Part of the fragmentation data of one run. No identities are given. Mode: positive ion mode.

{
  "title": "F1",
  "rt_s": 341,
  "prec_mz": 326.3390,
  "mz_array": [326.339,304.162,225.057,111.045,241.083,307.165,155.102,263.193,279.222,273.156,277.130,285.274,147.964,223.064,313.180,253.190,161.101,163.151],
  "intensity_array": [10000,1541,1460,1420,1340,1240,1180,1180,1140,1120,1120,1080,1060,1060,1060,1040,1020,1020]
}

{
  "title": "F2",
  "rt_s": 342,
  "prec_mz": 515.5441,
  "mz_array": [258.277,515.547,259.276,410.166,513.338,193.122,314.997,180.072,207.121,135.115,298.235,295.198,301.174,504.823,389.717,169.117,195.035,425.182],
  "intensity_array": [10000,3167,1266,670,595,479,479,472,472,465,458,451,438,438,417,410,410,410]
}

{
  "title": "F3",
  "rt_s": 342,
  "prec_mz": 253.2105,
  "mz_array": [253.209,161.139,110.974,93.072,233.042,217.199,97.100,111.117,199.006,137.128,162.075,123.081,203.074,147.118,83.090,183.084,135.115,175.144],
  "intensity_array": [10000,4697,4563,4429,4363,4294,4160,4160,4160,4026,3960,3892,3892,3757,3691,3423,3354,3289]
}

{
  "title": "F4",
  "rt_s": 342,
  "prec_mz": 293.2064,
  "mz_array": [293.211,273.205,245.073,151.114,276.201,119.084,129.065,251.174,291.198,105.065,275.201,213.035,91.049,181.056,161.096,243.090,280.167,85.075],
  "intensity_array": [10000,3213,2455,2418,2274,2239,2166,2130,2130,2058,2058,1986,1949,1949,1913,1913,1913,1769]
}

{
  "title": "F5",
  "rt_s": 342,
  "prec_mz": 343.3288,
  "mz_array": [282.277,343.325,283.287,255.227,341.361,145.099,257.988,299.161,151.150,191.106,274.150,110.110,284.203,303.157,111.110,273.255,223.056,240.225],
  "intensity_array": [10000,7080,5908,2922,2598,2240,2111,2046,1980,1980,1980,1851,1818,1818,1786,1786,1753,1753]
}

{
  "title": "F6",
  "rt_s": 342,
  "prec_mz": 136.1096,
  "mz_array": [136.111,121.085,125.018,74.890,122.091],
  "intensity_array": [10000,1279,1174,1111,797]
}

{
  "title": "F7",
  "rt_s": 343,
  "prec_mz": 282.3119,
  "mz_array": [282.315,195.133,113.057,142.123,272.138,259.125,136.111,97.102,135.115,280.296,223.136,264.140,260.109,95.087,237.049,254.221,263.184,186.237],
  "intensity_array": [10000,1888,1647,1549,1526,1453,1356,1307,1307,1259,1235,1187,1162,1138,1138,1114,1041,751]
}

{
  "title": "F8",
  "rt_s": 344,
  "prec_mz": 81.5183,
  "mz_array": [79.017],
  "intensity_array": [10000]
}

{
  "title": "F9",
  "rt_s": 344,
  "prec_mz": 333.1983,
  "mz_array": [333.202,253.214,270.175,89.061,256.122,117.071,294.289,149.068,255.136,199.050,288.203,315.174,317.297,153.052,247.084,311.152,315.198,125.087],
  "intensity_array": [10000,3943,2117,1879,1852,1799,1746,1641,1482,1455,1455,1403,1403,1376,1349,1349,1349,1296]
}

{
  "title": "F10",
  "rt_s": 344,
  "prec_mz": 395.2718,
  "mz_array": [395.276,355.150,357.145,393.245,261.175,95.050,299.161,253.137,201.049,393.197,114.090,193.073,246.072,323.159,313.198,356.144,191.040,350.199],
  "intensity_array": [10000,4583,2979,1646,1625,1500,1459,1438,1395,1375,1333,1333,1312,1292,1229,1229,1166,1166]
}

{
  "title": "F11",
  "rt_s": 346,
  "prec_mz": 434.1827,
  "mz_array": [411.173,393.162,243.162,331.215,225.152,412.171,313.200,332.212,429.186,432.281,394.167,402.169,241.142,377.196,223.133,261.175,329.203,305.201],
  "intensity_array": [10000,4666,4597,3652,3091,2449,2407,1997,1519,1492,1477,1409,1382,1313,1272,1272,1272,1231]
}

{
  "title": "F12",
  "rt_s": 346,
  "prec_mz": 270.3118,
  "mz_array": [270.314,90.055,252.207,97.065,248.230,165.160,183.178,194.208,187.134,251.196,121.093,158.186,127.112,164.151,193.197,250.257,152.052,255.053],
  "intensity_array": [10000,1931,1014,726,662,630,630,619,608,598,576,576,544,534,502,470,459,448]
}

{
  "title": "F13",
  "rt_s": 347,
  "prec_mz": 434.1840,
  "mz_array": [411.173,243.161,331.218,393.159,241.145,429.183,412.177,261.179,313.204,320.921,322.927,394.161,375.234,425.872,225.152,143.104,335.187,349.229],
  "intensity_array": [10000,7710,5586,5386,5356,4556,4500,4326,3955,3840,2952,2407,2292,2263,2148,2063,1978,1863]
}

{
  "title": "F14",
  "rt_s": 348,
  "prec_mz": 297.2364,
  "mz_array": [135.117,256.259,219.217,133.082,219.170,97.096,139.149,239.235,126.093,185.150,179.181,276.098,278.186,281.215,143.104,257.244,278.213,193.161],
  "intensity_array": [10000,6203,5740,5463,5370,4907,4907,4720,4537,4537,4167,4167,4167,4167,4074,4074,4074,3981]
}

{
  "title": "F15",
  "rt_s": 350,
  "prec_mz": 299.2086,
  "mz_array": [299.212,106.064,275.068,297.195,197.154,145.076,149.140,133.075,297.236,239.230,139.147,297.311,212.153,237.230,240.089,106.960,148.112,215.178],
  "intensity_array": [10000,839,511,489,467,452,445,416,416,401,379,379,372,372,365,343,343,343]
}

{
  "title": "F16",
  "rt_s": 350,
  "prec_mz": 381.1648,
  "mz_array": [381.167,379.248,211.202,152.957,328.134,365.667,351.217,339.218,339.176,95.082,289.163,251.108,358.192,97.026,225.073,176.987,199.070,303.296],
  "intensity_array": [10000,594,582,521,478,465,435,423,380,374,367,361,355,349,349,343,343,337]
}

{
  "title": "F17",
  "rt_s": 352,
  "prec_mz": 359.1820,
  "mz_array": [148.988,359.186,167.000,150.980,125.098,153.097,118.998,143.107,200.080,351.188,215.179,155.103,314.200,189.144,119.087,313.202,327.194,297.330],
  "intensity_array": [10000,4385,2986,2712,2629,2028,1973,1891,1891,1753,1644,1561,1561,1534,1506,1506,1506,1453]
}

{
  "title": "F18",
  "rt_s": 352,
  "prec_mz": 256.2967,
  "mz_array": [256.300,219.210,139.111,167.142,108.087,111.080,137.112,113.134,235.135,245.127,219.009,81.067,97.101,247.128,121.100,93.068,220.230,99.074],
  "intensity_array": [10000,1246,953,942,712,660,649,639,639,639,607,576,576,576,565,544,544,534]
}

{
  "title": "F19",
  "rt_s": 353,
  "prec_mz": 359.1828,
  "mz_array": [296.295,148.987,357.345,297.299,359.180,166.999,265.212,129.063,225.142,217.160,357.270,171.099,199.129,315.262,159.964,255.098,107.083,149.990],
  "intensity_array": [10000,6289,4053,3657,2947,2316,2000,1895,1869,1790,1790,1578,1578,1578,1553,1553,1500,1500]
}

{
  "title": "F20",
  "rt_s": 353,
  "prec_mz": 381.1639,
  "mz_array": [381.168,211.202,95.086,379.166,248.146,350.181,371.770,329.256,339.163,379.252,108.085,97.102,265.154,359.697,221.238,150.110,223.169,289.187],
  "intensity_array": [10000,2112,1570,1477,1345,1327,1271,1252,1177,1121,1084,1066,1066,1066,1028,1010,934,934]
}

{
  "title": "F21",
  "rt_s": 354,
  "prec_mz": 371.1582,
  "mz_array": [371.160,328.197,346.207,330.198,250.122,339.185,268.277,282.276,147.113,275.166,369.296,105.071,227.198,295.215,331.190,350.188,91.051,347.206],
  "intensity_array": [10000,1460,1385,1118,1103,1073,1028,1013,999,984,984,954,939,939,939,939,924,924]
}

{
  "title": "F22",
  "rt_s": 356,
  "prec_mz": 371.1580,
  "mz_array": [371.162,369.166,328.204,347.209,140.998,175.076,309.151,282.283,253.242,320.211,242.179,340.168,90.091,163.154,185.036,230.114,312.097,342.194],
  "intensity_array": [10000,2279,1649,1287,1046,978,952,898,885,885,845,845,778,764,764,751,737,737]
}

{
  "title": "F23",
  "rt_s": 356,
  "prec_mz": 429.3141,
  "mz_array": [308.293,427.306,215.124,281.132,206.112,411.300,129.053,364.177,427.269,201.108,210.114,375.255,109.097,116.098,420.212,203.123,427.357,266.156],
  "intensity_array": [10000,9220,8446,8446,8223,7777,7554,7554,7554,7331,7220,7220,7003,7003,6892,6669,6334,6223]
}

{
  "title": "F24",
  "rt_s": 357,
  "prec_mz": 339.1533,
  "mz_array": [339.155,296.294,337.113,142.937,337.241,121.100,128.108,270.175,319.653,326.025,318.707,304.195,316.161,245.052,144.867,144.937,154.168,199.008],
  "intensity_array": [10000,3972,2148,1931,1534,1191,1155,1137,1083,1011,939,920,920,903,884,830,812,776]
}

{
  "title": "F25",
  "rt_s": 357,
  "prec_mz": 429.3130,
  "mz_array": [429.319,308.271,215.132,421.788,411.292,195.047,295.219,426.790,389.031,403.216,123.041,99.117,426.268,95.083,117.090,339.193,96.087,169.051],
  "intensity_array": [10000,2042,1619,1406,1329,1310,1214,1194,1176,1176,1156,1118,1079,1041,1041,1041,1021,1021]
}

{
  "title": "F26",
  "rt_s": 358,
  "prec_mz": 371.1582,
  "mz_array": [371.163,328.206,257.108,161.015,228.761,249.946,317.195,235.987,291.069,227.204,154.126,187.143,209.204,335.162,327.190,336.223,351.149,99.098],
  "intensity_array": [10000,1589,965,856,842,815,815,788,775,761,734,734,734,734,720,720,720,693]
}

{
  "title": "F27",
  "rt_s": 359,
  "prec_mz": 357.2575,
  "mz_array": [357.260,148.990,296.289,285.147,347.160,289.147,93.068,269.067,311.201,217.145,317.223,341.238,111.075,256.193,276.258,107.073,143.110,341.315],
  "intensity_array": [10000,2822,1805,1722,1245,1224,1183,1162,1141,1100,1079,1079,1038,1038,1038,1017,1017,1017]
}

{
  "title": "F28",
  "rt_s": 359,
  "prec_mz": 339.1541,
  "mz_array": [339.157,142.938,337.236,296.292,337.098,155.145,202.106,192.885,209.160,95.085,210.060,212.205,264.270,264.166,286.159,181.083,197.084,210.189],
  "intensity_array": [10000,3245,2122,2097,2048,1635,1586,1537,1537,1488,1488,1464,1464,1415,1390,1366,1317,1317]
}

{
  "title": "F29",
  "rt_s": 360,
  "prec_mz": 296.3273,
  "mz_array": [296.330,185.088,140.151,139.109,121.058,109.062,257.149,267.180,275.071,279.229,158.964,219.203,259.215,257.247,277.231,141.121,294.201,278.216],
  "intensity_array": [10000,869,812,798,784,756,756,756,756,756,728,728,728,714,714,700,700,686]
}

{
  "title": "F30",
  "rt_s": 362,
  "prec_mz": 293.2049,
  "mz_array": [293.206,105.071,159.119,223.139,277.217,133.095,273.130,137.109,233.119,253.010,251.155,253.213,291.180,149.024,272.092,239.014,291.228,83.092],
  "intensity_array": [10000,1426,1316,1294,1272,1184,1162,1140,1118,1053,965,965,855,789,746,724,702,307]
}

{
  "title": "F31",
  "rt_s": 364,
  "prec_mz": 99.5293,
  "mz_array": [88.524,82.010,87.999],
  "intensity_array": [10000,9678,8385]
}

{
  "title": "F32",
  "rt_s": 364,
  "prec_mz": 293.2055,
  "mz_array": [293.206,149.019,278.185,165.089,291.194,241.197,229.040,277.214,109.103,190.059,275.202,276.167,211.099,190.092,275.160],
  "intensity_array": [10000,2478,2478,2389,2345,1991,1947,1903,1858,1858,1858,1726,1681,1593,752]
}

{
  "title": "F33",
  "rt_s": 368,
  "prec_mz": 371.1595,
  "mz_array": [371.164,354.334,261.226,310.311,311.314,333.147,353.272,253.191,210.124,333.728,201.100,259.142,329.213,295.179,135.076,204.129,340.184,255.108],
  "intensity_array": [10000,4934,2854,2773,2693,2427,2346,2186,1840,1787,1733,1707,1653,1573,1547,1520,1520,1466]
}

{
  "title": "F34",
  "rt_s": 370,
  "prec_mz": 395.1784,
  "mz_array": [395.184,309.186,353.184,355.212,393.259,308.249,358.229,393.296,365.218,292.143,142.936,301.210,263.097,347.245,200.195,367.164,393.208,371.168],
  "intensity_array": [10000,887,685,633,633,598,589,580,571,545,527,518,510,510,492,492,492,475]
}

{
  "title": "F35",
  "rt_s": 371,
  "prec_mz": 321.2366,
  "mz_array": [321.239,81.074,93.070,126.138,178.144,193.167,123.114,301.220,281.234,224.137,294.344,97.099,272.992,161.137,175.150,221.196,167.141,294.215],
  "intensity_array": [10000,726,654,654,645,581,563,563,545,509,509,500,500,490,481,472,463,454]
}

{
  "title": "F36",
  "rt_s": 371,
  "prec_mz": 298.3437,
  "mz_array": [298.348,296.333,97.098,282.233,282.307,257.238,287.160,245.114,263.232,296.071,166.992,295.093,186.221,280.228,90.052,127.141,251.200,261.225],
  "intensity_array": [10000,1255,1062,740,729,698,676,590,580,558,547,547,526,526,515,515,504,504]
}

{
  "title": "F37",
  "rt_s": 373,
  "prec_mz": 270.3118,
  "mz_array": [270.315,217.187,253.216,165.168,233.228,189.098,177.123,135.123,205.210,207.214,155.959,155.071,137.100,158.991,255.222,224.244,95.085,111.117],
  "intensity_array": [10000,1783,1342,1268,1250,1213,1195,1140,1140,1140,1085,1048,1030,1030,992,938,919,901]
}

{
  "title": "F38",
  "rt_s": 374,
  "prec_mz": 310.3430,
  "mz_array": [310.346,97.097,280.165,308.330,296.678,280.281,151.109,111.116,105.071,165.184,147.084,212.046,270.240,299.148,285.187,291.201,137.128,186.197],
  "intensity_array": [10000,1436,875,805,793,770,700,688,677,630,607,607,607,607,572,572,560,560]
}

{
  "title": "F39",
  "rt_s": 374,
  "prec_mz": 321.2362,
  "mz_array": [321.237,109.102,281.248,286.210,167.141,287.245,293.280,119.082,133.101,227.147,219.182,112.122,284.700,239.196,245.239,315.220,306.159,319.236],
  "intensity_array": [10000,1201,1113,1060,972,972,972,954,936,936,919,883,883,831,831,813,778,724]
}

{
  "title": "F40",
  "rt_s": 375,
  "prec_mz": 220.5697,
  "mz_array": [105.032,218.072,209.063,197.007,160.995,161.101,197.028,123.121,200.057,210.065,106.038,215.030,140.111,157.022,188.105,200.130,165.022,178.971],
  "intensity_array": [10000,7731,7362,6506,6137,4723,4541,4296,3927,3804,3619,3496,3435,3373,3373,3192,3130,3130]
}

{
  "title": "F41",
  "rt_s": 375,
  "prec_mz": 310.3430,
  "mz_array": [310.346,308.332,109.101,143.078,115.043,179.112,197.008,213.082,223.124,233.186,297.679,160.982,269.148,216.029,125.127,133.096,174.095,256.122],
  "intensity_array": [10000,3579,2101,1982,1864,1804,1804,1746,1746,1627,1569,1538,1538,1479,1450,1361,1332,1301]
}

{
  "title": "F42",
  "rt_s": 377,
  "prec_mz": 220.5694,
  "mz_array": [160.988,105.032,209.065,218.082,115.958,208.005,163.073,210.062,160.077,199.067,106.040,197.009,203.131,177.173,203.060,179.040,110.120,178.998],
  "intensity_array": [10000,9658,6304,4658,4246,3835,3562,3562,3494,3494,3152,2944,2944,2739,2466,2054,1849,1781]
}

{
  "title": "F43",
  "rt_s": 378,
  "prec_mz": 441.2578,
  "mz_array": [441.264,307.270,373.156,270.103,402.258,402.768,263.187,188.113,371.166,293.211,367.675,286.877,363.304,439.261,439.310,85.101,125.098,308.286],
  "intensity_array": [10000,2037,1047,1033,933,905,891,877,877,848,848,834,834,820,806,792,792,792]
}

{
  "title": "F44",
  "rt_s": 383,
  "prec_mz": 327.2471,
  "mz_array": [327.247,221.122,257.142,121.100,239.138,281.265,215.114,280.270,305.174,325.240,267.099,282.174,265.073,286.179,189.151,285.281,308.280,195.100],
  "intensity_array": [10000,2688,2651,2401,2366,2330,2222,2186,2151,2151,2079,2079,2007,1971,1899,1899,1899,1827]
}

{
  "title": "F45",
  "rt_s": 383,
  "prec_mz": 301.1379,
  "mz_array": [299.352,245.080,275.206,211.103,268.082,95.083,240.219,170.131,261.186,247.147,213.244,179.109,193.026,275.160,284.049,271.147,268.147,258.021],
  "intensity_array": [10000,7833,5502,5164,5164,4918,4831,4583,4583,4500,3999,3917,3917,3832,3583,3499,3084,3000]
}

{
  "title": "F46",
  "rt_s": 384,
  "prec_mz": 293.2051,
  "mz_array": [293.206,277.216,151.116,227.060,209.126,265.125,243.177,277.171,145.097,269.184,237.107,241.188,135.113,249.182,219.209,253.115,141.119,275.087],
  "intensity_array": [10000,1852,1343,1343,1320,1250,1227,1227,1204,1204,1157,1134,1111,1111,1088,1042,1019,1019]
}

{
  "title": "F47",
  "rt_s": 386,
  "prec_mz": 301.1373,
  "mz_array": [299.354,146.137,156.066,227.030,213.178,111.121,247.233,121.102,265.258,123.081,299.154,195.172,209.189,240.228,254.246,107.086,259.173,155.982],
  "intensity_array": [10000,6289,5228,4851,4241,4015,4015,3941,3941,3864,3864,3713,3713,3713,3713,3636,3636,3410]
}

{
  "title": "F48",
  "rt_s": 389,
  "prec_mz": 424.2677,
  "mz_array": [424.271,324.327,383.185,385.176,421.764,422.264,338.347,415.245,177.110,299.196,320.261,203.183,406.327,151.096,159.114,199.129,371.210,95.081],
  "intensity_array": [10000,1442,1310,356,322,285,248,227,218,218,209,206,206,199,199,196,196,190]
}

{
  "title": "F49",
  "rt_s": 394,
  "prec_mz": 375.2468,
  "mz_array": [375.250,161.008,343.203,373.211,227.056,258.222,225.145,259.199,158.082,289.153,223.101,361.659,373.349,161.088,212.104,327.226,177.109,209.047],
  "intensity_array": [10000,1050,996,969,956,942,888,888,875,794,767,727,727,714,687,687,673,673]
}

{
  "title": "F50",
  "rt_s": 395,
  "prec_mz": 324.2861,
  "mz_array": [95.082,306.284,161.116,171.133,165.163,307.159,109.104,113.093,247.231,111.115,283.275,199.182,219.209,97.116,228.198,261.173,263.229,162.136],
  "intensity_array": [10000,9143,8777,8292,7680,7560,7315,7315,7315,7194,7074,6708,6583,6463,6463,6343,6217,6097]
}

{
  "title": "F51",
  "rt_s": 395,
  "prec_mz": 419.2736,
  "mz_array": [419.277,397.180,359.249,177.109,411.264,387.756,283.264,395.737,267.154,124.090,284.260,280.148,182.051,182.084,227.069,169.188,312.297,417.283],
  "intensity_array": [10000,818,776,704,704,683,632,632,621,611,611,600,590,569,569,559,559,559]
}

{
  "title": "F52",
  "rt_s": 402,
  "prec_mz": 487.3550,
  "mz_array": [487.360,421.192,295.189,313.202,403.187,485.353,296.196,404.188,429.321,405.206,173.137,189.053,425.252,485.257,466.068,296.263,227.138,445.279],
  "intensity_array": [10000,1467,1160,1135,1003,419,356,307,307,303,282,269,269,269,265,253,244,244]
}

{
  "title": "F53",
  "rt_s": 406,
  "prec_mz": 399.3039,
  "mz_array": [399.307,311.295,312.298,296.298,139.142,171.109,162.131,359.240,125.130,211.131,397.199,109.099,360.207,247.106,77.066,299.244,313.968,380.415],
  "intensity_array": [10000,6987,1533,441,405,376,370,347,329,329,323,317,317,311,305,305,305,305]
}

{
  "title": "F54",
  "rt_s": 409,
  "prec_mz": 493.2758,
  "mz_array": [413.323,414.326,493.278,415.329,491.294,137.065,413.377,490.973,241.204,469.248,177.128,255.235],
  "intensity_array": [10000,2590,1102,542,501,414,378,319,309,309,300,300]
}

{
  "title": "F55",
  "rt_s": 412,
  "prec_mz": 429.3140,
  "mz_array": [429.319,311.289,427.207,229.191,387.756,297.069,151.091,347.302,420.260,203.089,103.041,148.980,281.208,388.207,163.062,385.256,107.086,370.313],
  "intensity_array": [10000,853,399,364,349,343,328,328,318,313,308,308,303,303,293,288,283,283]
}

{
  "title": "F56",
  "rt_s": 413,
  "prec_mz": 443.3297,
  "mz_array": [443.334,389.167,315.092,404.210,441.336,179.064,259.034,113.057,93.070,409.262,252.055,289.101,341.259,441.283,199.117,409.753,166.190,377.208],
  "intensity_array": [10000,1016,693,312,299,271,261,237,227,220,216,213,213,213,209,209,206,199]
}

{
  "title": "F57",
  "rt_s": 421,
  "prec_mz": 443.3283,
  "mz_array": [443.334,311.293,312.293,441.273,441.228,401.234,281.248,414.240,113.100,312.339,389.182,110.100,317.184,83.085,126.053,237.227,352.180,179.072],
  "intensity_array": [10000,4731,1235,628,585,447,341,325,319,314,314,303,298,287,287,282,282,277]
}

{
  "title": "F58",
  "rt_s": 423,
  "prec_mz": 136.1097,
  "mz_array": [136.112,121.082,77.036,92.966,123.966,122.092,123.050],
  "intensity_array": [10000,845,564,564,417,334,240]
}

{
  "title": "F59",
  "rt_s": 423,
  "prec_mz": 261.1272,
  "mz_array": [147.116,255.133,149.007,207.979],
  "intensity_array": [10000,6195,5352,1549]
}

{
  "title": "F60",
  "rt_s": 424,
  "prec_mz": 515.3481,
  "mz_array": [515.355,513.332,435.372,512.321,83.085,453.217,482.300,166.088,435.214,513.260,297.237,254.134,273.173,453.370,111.115,482.793,482.342,144.083],
  "intensity_array": [10000,1759,916,916,887,645,645,565,550,528,521,513,513,513,506,506,499,484]
}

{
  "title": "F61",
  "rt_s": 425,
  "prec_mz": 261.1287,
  "mz_array": [128.952,239.113,201.176,249.094,222.183,229.152,200.886,203.137,259.122,259.020,228.174],
  "intensity_array": [10000,8805,8509,8209,7759,7014,5968,4477,4477,4030,2836]
}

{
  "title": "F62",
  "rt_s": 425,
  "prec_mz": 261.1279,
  "mz_array": [261.131,187.102,220.927,245.165,150.020,259.177,225.166,217.148,199.115],
  "intensity_array": [10000,1332,952,917,692,571,467,156,121]
}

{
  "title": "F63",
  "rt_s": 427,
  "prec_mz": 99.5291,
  "mz_array": [79.017,88.023,97.956,78.994,97.010,91.006,87.999],
  "intensity_array": [10000,10000,9220,9063,8592,8283,1876]
}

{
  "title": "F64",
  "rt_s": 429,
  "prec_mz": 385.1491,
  "mz_array": [385.153,273.027,366.370,354.166,383.275,137.093,367.365,272.860,368.175,363.257,292.030,305.188,328.069,184.165,343.236,275.203,279.279,338.347],
  "intensity_array": [10000,7461,3518,2443,2216,2183,2183,2085,2085,2019,1824,1824,1824,1759,1694,1661,1661,1661]
}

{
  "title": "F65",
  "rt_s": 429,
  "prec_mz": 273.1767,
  "mz_array": [273.179,107.072,230.226,247.231,271.317,245.108,213.209,229.215,193.037,211.218,255.145,137.126,215.173],
  "intensity_array": [10000,1281,912,912,859,825,789,789,684,667,509,368,263]
}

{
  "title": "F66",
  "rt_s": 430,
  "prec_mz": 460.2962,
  "mz_array": [460.300,247.228,458.313,383.311,457.362,285.239,249.137,141.168,164.101,188.105,80.057,457.813,441.296,440.147,362.211,442.342,289.190,361.314],
  "intensity_array": [10000,482,451,426,400,352,318,314,297,297,288,284,275,262,258,258,254,249]
}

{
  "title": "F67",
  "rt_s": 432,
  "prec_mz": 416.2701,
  "mz_array": [416.274,339.295,112.044,302.686,291.184,155.095,106.069,163.110,242.151,102.065,308.185,327.316,411.203,241.194,195.144,375.218,221.137,313.305],
  "intensity_array": [10000,433,350,310,306,297,288,288,284,275,275,275,267,262,253,253,232,232]
}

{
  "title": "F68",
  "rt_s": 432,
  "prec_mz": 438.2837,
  "mz_array": [438.287,361.327,381.209,197.190,435.317,275.210,276.155,405.223,305.160,191.175,329.682,133.094,241.130,435.122,416.226,115.032,151.091,337.263],
  "intensity_array": [10000,1384,830,670,670,643,634,589,571,562,554,527,527,527,491,473,473,464]
}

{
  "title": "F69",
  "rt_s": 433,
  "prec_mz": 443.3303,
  "mz_array": [443.333,151.097,441.233,362.333,361.331,311.280,219.211,89.060,400.183,427.353,424.251,436.244,243.190,251.196,83.081,311.201,416.280,134.087],
  "intensity_array": [10000,1346,1241,963,955,745,556,504,504,504,496,496,481,466,459,444,444,436]
}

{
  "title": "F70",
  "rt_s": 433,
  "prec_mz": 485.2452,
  "mz_array": [485.252,482.317,482.375,405.293,406.302,214.155,211.027,482.324,241.213,300.222,267.154,482.343,196.124,221.184,290.261,482.811,109.095,123.114],
  "intensity_array": [10000,1110,1008,823,814,703,675,629,601,592,573,555,546,546,546,546,536,536]
}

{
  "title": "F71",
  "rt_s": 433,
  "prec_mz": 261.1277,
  "mz_array": [261.130,221.152,247.172,203.154,195.072,222.183,196.124],
  "intensity_array": [10000,2439,2378,1372,1281,1097,945]
}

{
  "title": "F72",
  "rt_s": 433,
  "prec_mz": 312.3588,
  "mz_array": [312.361,227.045,263.077,297.261,302.191,210.181,99.119,135.118,225.183,269.067,109.106,291.150,186.148,139.112,171.132,205.122,275.263,181.163],
  "intensity_array": [10000,225,207,204,192,189,181,181,169,166,151,151,148,142,142,136,118,115]
}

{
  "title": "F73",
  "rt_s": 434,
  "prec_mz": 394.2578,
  "mz_array": [394.260,149.131,255.212,208.177,392.252,331.191,349.191,85.103,297.175,391.248,252.156,392.319,391.748,303.175,389.443,291.069,305.156,351.210],
  "intensity_array": [10000,751,740,719,654,622,612,590,569,569,547,536,526,515,515,504,493,451]
}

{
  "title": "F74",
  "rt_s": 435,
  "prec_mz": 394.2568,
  "mz_array": [394.259,353.223,91.057,375.285,243.174,285.174,333.182,353.167,329.245,83.086,166.095,199.000,249.172,367.782,331.179,353.268,376.184,315.202],
  "intensity_array": [10000,2439,1639,1455,1271,1188,1188,1168,1127,1107,1107,1107,1086,1066,1025,963,942,922]
}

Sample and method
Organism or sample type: Homo sapiens
MS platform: maXis
Extract: ethanol-water (1:1)
Time: 4 months after first collection (Time2)
Method: maXis Impact, ESI positive
Material: hand skin swab
Dataset: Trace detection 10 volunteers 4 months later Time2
